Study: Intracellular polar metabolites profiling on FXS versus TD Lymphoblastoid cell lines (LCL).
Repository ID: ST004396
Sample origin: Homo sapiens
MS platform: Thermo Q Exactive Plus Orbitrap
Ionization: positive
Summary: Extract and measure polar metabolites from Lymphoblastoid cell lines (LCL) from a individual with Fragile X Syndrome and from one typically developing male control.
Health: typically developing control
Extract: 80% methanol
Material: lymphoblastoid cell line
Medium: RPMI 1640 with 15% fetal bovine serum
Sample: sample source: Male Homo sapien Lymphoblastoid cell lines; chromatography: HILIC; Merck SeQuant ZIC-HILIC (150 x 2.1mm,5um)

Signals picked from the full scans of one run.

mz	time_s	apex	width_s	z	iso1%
231.134	397	1.2e5	14	-	-
297.079	398	1.5e5	17	-	-
116.682	398	1.3e5	11	-	-
220.093	398	1.0e5	22	-	-
371.122	398	8.7e4	19	-	-
193.122	398	6.8e4	23	-	-
368.166	400	3.3e5	9	-	-
203.139	400	2.7e5	11	-	-
221.186	400	2.4e5	7	-	-
215.154	400	2.2e5	11	-	-
138.053	400	2.0e5	11	-	-
365.105	400	1.1e5	26	-	-
314.269	400	5.9e4	58	-	-
445.164	401	2.3e5	39	-	-
222.112	401	1.3e5	19	-	-
294.130	401	8.9e4	17	-	-
142.948	401	8.9e4	111	-	-
116.376	401	8.5e4	13	-	-
217.105	401	8.1e4	10	-	-
101.116	401	7.0e4	43	-	-
219.019	401	6.6e4	10	-	-
156.991	403	3.0e5	6	-	-
116.680	403	1.7e5	14	-	-
283.132	403	1.6e5	13	-	-
342.336	403	9.3e4	7	-	-
269.211	403	7.1e4	7	-	-
116.112	404	2.8e5	7	-	-
241.154	404	2.1e5	16	-	-
158.092	404	1.9e5	14	-	-
160.097	404	1.7e5	17	-	-
189.123	404	1.7e5	14	-	-
127.087	404	7.0e4	17	-	-
261.120	404	6.8e4	9	-	-
286.237	404	5.5e4	67	-	-
123.044	405	1.9e5	13	-	-
206.102	405	1.7e5	13	-	-
252.048	405	1.1e5	36	-	-
109.076	405	1.1e5	32	-	-
145.134	405	8.0e4	91	-	-
165.068	405	6.9e4	35	-	-
